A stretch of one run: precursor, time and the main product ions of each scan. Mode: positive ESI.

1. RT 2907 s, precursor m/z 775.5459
184.073,100
185.077,11
192.003,16
339.290,8
590.524,6

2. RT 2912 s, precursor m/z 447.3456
85.076,21
99.038,16
141.024,66
148.940,23
289.088,100
307.168,26

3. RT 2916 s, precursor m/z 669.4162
100.112,53
101.115,7
121.993,5
172.201,5
198.960,5
328.306,5
341.342,5
345.089,6
371.304,6
465.947,6
494.775,6
499.239,100
500.245,21
555.300,47
556.304,11
611.359,11
638.335,5
666.131,6

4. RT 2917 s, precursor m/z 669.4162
295.350,13
340.147,5
365.410,11
385.414,6
403.296,7
453.443,7
475.148,17
483.508,7
510.422,8
546.494,5
554.750,6
569.506,11
570.447,12
571.505,6
593.666,5
599.043,5
609.471,12
610.894,21
611.596,100
613.500,14
615.714,6
623.654,5
625.429,8
633.753,7
647.022,9
650.573,7
651.571,83
652.370,23

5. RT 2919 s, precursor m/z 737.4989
171.166,15
184.075,77
185.068,25
255.210,17
268.931,11
311.246,65
312.358,22
405.456,12
482.381,100
483.525,59
552.691,11
589.627,11
591.714,11
596.455,60
607.541,16
626.756,10
639.595,30
660.508,14
661.606,22
663.581,20
677.578,55
678.622,56
679.613,55
693.731,15
700.734,13
718.729,47
719.664,96
720.556,25

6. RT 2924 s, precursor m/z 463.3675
85.026,24
86.105,16
98.984,28
100.019,15
141.008,42
142.132,28
143.056,8
154.992,30
156.042,23
289.101,20
290.152,48
291.107,43
303.026,14
304.115,30
305.140,34
308.174,21
309.267,19
322.204,14
323.167,22
333.141,9
351.243,36
391.389,9
403.306,18
405.283,8
444.467,9
445.453,100
446.263,28
463.365,79

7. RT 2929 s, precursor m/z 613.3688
445.182,5
499.240,6
500.243,49
501.246,100
556.306,12
557.309,52
613.375,9

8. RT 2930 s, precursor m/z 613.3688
500.332,7
501.351,10
555.500,5
556.448,48
557.396,100

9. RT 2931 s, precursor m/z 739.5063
154.913,18
177.122,6
184.052,9
205.128,6
210.990,27
219.131,5
247.181,19
265.236,83
285.233,9
303.257,73
321.285,20
339.376,6
401.333,46
419.334,20
457.290,23
475.424,30
511.537,5
529.562,6
603.602,100
612.485,10
641.294,6
665.648,8
679.514,83
680.605,18
681.722,10
683.681,8
710.706,12
721.714,18

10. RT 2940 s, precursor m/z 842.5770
183.994,36
382.271,15
393.148,32
490.418,14
643.698,20
657.681,34
659.630,29
696.621,12
712.763,15
723.650,13
727.569,26
728.672,35
741.529,24
742.906,13
754.494,11
755.586,80
757.551,15
768.556,38
782.809,35
783.659,29
784.630,89
799.814,13
805.884,11
806.873,15
807.838,18
813.691,14
824.678,100
825.617,39

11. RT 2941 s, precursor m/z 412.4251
156.115,7
216.986,10
217.923,14
297.343,7
300.310,38
301.154,27
340.371,6
352.396,6
353.365,5
366.423,4
370.375,5
376.385,4
382.434,4
394.413,100
395.298,26

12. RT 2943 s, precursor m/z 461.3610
83.057,6
85.032,39
99.020,43
113.055,12
141.050,78
148.929,16
155.037,67
289.088,100
303.103,86
307.119,47
321.173,30
443.420,5

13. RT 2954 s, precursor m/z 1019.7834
478.368,6
589.608,10
631.672,7
663.437,8
677.671,7
721.329,9
756.656,8
758.458,11
759.577,98
760.635,25
763.442,13
827.774,8
845.843,6
857.963,6
881.758,10
887.624,7
907.660,9
926.094,15
934.914,9
939.685,7
965.823,10
976.028,6
983.870,100
985.934,6
992.817,9
1001.779,37
1002.929,21
1003.537,11

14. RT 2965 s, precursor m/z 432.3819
120.891,19
148.962,100
149.965,10
310.372,5
320.928,18
322.341,5
323.062,7
413.433,4
414.362,24
415.267,78

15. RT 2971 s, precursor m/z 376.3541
95.008,6
123.043,8
124.124,10
137.080,12
144.011,4
159.048,5
175.197,4
204.095,4
236.263,8
238.086,5
289.196,6
292.218,20
293.215,16
302.224,12
305.341,5
316.359,9
317.322,7
318.226,13
319.310,9
320.257,7
332.199,5
340.289,6
341.202,5
348.396,7
356.432,5
358.277,100
359.286,27
361.279,5

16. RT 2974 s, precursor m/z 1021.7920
210.145,34
353.329,30
427.152,22
453.677,23
537.583,42
681.202,44
682.257,21
683.660,30
695.510,21
723.829,21
728.598,23
761.619,23
765.689,23
793.715,50
827.789,23
881.801,28
883.710,23
891.691,24
916.500,37
921.206,33
936.432,41
945.167,24
961.843,100
975.384,36
977.734,20
983.798,65
1003.805,95
1004.476,55

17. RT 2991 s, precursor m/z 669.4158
250.264,7
585.516,8
609.491,4
611.423,100
633.646,5
650.738,8
651.575,30
652.752,9

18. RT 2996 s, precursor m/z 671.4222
312.368,5
369.257,4
385.391,7
472.391,5
489.599,10
490.600,10
583.518,21
595.536,7
597.577,5
598.688,7
609.377,5
611.511,20
612.433,64
613.474,100
614.686,45
615.639,30
625.520,5
635.625,9
642.565,7
652.652,44
653.683,61
654.708,18

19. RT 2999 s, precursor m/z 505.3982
95.086,100
108.047,53
118.153,61
241.734,69
245.065,86
387.086,76

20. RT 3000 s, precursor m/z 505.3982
433.517,4
445.501,7
447.356,11
459.561,6
463.553,7
469.550,5
473.570,4
487.520,100
488.428,29
496.551,12
497.518,5

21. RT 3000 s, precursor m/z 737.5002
184.073,100
185.077,12
311.259,6
327.174,7
549.313,5
639.440,13

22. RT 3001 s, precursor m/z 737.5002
183.996,86
185.070,10
639.508,93
679.503,100
718.648,4
719.605,16

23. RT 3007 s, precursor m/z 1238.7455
384.227,14
578.535,28
593.158,19
595.260,26
602.448,15
619.408,12
628.270,18
675.836,19
688.790,10
753.584,17
908.637,14
920.044,16
923.729,9
931.596,27
943.505,10
947.442,8
992.035,11
999.824,16
1068.721,25
1084.863,33
1094.568,11
1144.856,16
1151.016,13
1177.949,13
1178.851,7
1185.851,14
1203.056,13
1221.151,100

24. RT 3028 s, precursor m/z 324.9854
96.979,4
99.081,5
123.052,7
137.014,11
184.000,4
197.059,4
211.963,5
225.162,5
237.064,5
247.162,5
253.201,10
263.189,6
264.282,17
265.145,20
266.308,7
267.212,12
269.154,5
271.320,18
279.257,7
281.255,5
283.307,8
289.281,7
293.181,7
306.266,13
307.296,100

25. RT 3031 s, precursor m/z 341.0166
81.063,7
83.097,6
95.017,12
97.026,10
108.991,8
111.113,6
123.007,7
265.261,4
267.196,12
285.248,23
323.306,6
324.990,100

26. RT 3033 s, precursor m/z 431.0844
341.044,19
342.038,25
343.019,100
360.053,4
361.021,14

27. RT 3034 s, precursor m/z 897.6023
215.026,6
264.175,6
282.987,18
299.180,6
362.207,8
429.280,7
555.606,6
601.439,10
630.395,6
637.551,100
638.595,11
654.747,6
684.540,6
703.615,48
711.756,8
712.720,20
735.724,7
752.660,7
779.897,6
785.794,14
810.614,7
825.763,6
837.913,18
839.651,33
868.699,12
879.701,61
880.745,29
881.468,8

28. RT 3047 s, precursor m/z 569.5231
217.094,5
243.181,7
268.256,6
270.258,7
272.212,7
367.025,10
409.350,6
425.411,6
429.376,9
451.084,8
457.355,7
470.184,8
479.528,14
489.103,7
495.497,8
506.571,5
509.502,24
511.514,28
513.258,43
516.256,6
524.368,9
533.521,14
534.629,7
539.863,10
546.970,7
550.818,57
551.532,100
552.522,58

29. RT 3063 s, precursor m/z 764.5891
183.977,19
577.560,9
578.653,14
579.601,70
623.564,100
666.557,21
705.738,5
706.620,96

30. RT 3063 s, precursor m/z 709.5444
184.073,100
185.077,38
186.078,28

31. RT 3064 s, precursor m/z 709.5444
184.014,100
185.001,37
185.989,25

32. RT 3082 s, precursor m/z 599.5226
509.609,5
543.367,13
580.941,8
581.570,100
582.594,10

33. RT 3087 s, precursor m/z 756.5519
183.981,100
572.554,6
573.613,4
696.542,36
697.522,30

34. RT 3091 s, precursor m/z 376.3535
97.082,7
109.051,10
123.085,8
124.140,5
137.066,5
184.126,5
209.073,6
238.189,6
257.232,11
271.206,6
292.213,10
293.339,7
294.342,5
300.183,7
302.351,12
313.378,6
314.259,5
315.325,6
316.324,10
318.371,6
319.283,6
320.300,21
330.251,8
333.354,8
340.350,6
348.417,8
358.315,100
359.362,33

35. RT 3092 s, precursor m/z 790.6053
183.978,21
603.604,9
604.627,17
605.622,100
649.573,34
692.494,11
730.621,7
731.592,9
732.629,48
772.628,31

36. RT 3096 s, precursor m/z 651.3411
277.237,12
295.220,100
321.977,57
591.540,5
595.372,4
633.700,31
634.333,68

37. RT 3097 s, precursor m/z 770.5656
183.987,100
658.594,10
711.503,34
770.570,7

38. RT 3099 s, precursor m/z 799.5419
339.287,6
341.306,6
459.252,100
461.252,89
781.595,11

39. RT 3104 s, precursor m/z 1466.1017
732.671,64
733.640,100
734.597,56
746.633,8
747.629,15
748.616,9
916.703,6
917.690,4
1407.082,6

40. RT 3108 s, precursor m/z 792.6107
146.982,18
184.073,100
185.077,8
587.502,6
609.484,16

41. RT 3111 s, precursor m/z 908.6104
282.949,16
286.953,6
341.294,4
359.875,5
627.617,10
629.697,9
649.514,100
722.514,10
754.583,15
848.636,9
849.694,8
850.574,9
889.927,5
890.700,21
891.773,8

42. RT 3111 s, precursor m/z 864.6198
105.959,5
108.066,5
129.070,5
184.073,53
266.283,7
284.294,21
414.841,5
522.524,100
602.044,7
637.459,5
653.554,15
679.565,10
844.386,6

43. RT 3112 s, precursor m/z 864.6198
522.579,10
540.521,100
653.556,5
679.612,8
702.575,9
806.596,22
846.601,5

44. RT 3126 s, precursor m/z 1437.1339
705.668,60
706.624,30
732.639,100
733.588,39
746.631,9
747.636,4
915.668,87
916.621,41

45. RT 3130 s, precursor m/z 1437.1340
705.067,4
705.669,60
732.608,100
746.613,9
915.620,94

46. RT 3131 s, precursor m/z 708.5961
125.000,6
184.073,100
185.077,35
186.078,26

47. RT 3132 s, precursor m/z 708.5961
183.993,100
185.001,37
185.995,25
690.691,6

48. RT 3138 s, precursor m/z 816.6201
184.015,39
598.472,7
629.661,14
630.780,25
631.640,100
633.686,9
675.629,4
716.564,10
718.520,26
756.854,15
757.549,69
758.605,49
798.655,19
799.703,29

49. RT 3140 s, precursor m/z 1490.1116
732.593,89
746.568,13
758.572,100
772.612,14
915.573,5
941.651,6
1431.033,6

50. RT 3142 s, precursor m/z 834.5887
183.991,100
185.002,24
185.999,8
207.916,4
627.637,5
649.555,25
747.536,10

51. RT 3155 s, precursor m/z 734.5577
184.000,100
184.997,27
186.010,10

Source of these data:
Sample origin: Homo sapiens
MS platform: LTQ Orbitrap Velos
Material: Calu-3 2B4 cells
Time: 18 hours
Method: lipidomics, positive mode
Treatment: MERS-CoV delta35 mutant infection
Title: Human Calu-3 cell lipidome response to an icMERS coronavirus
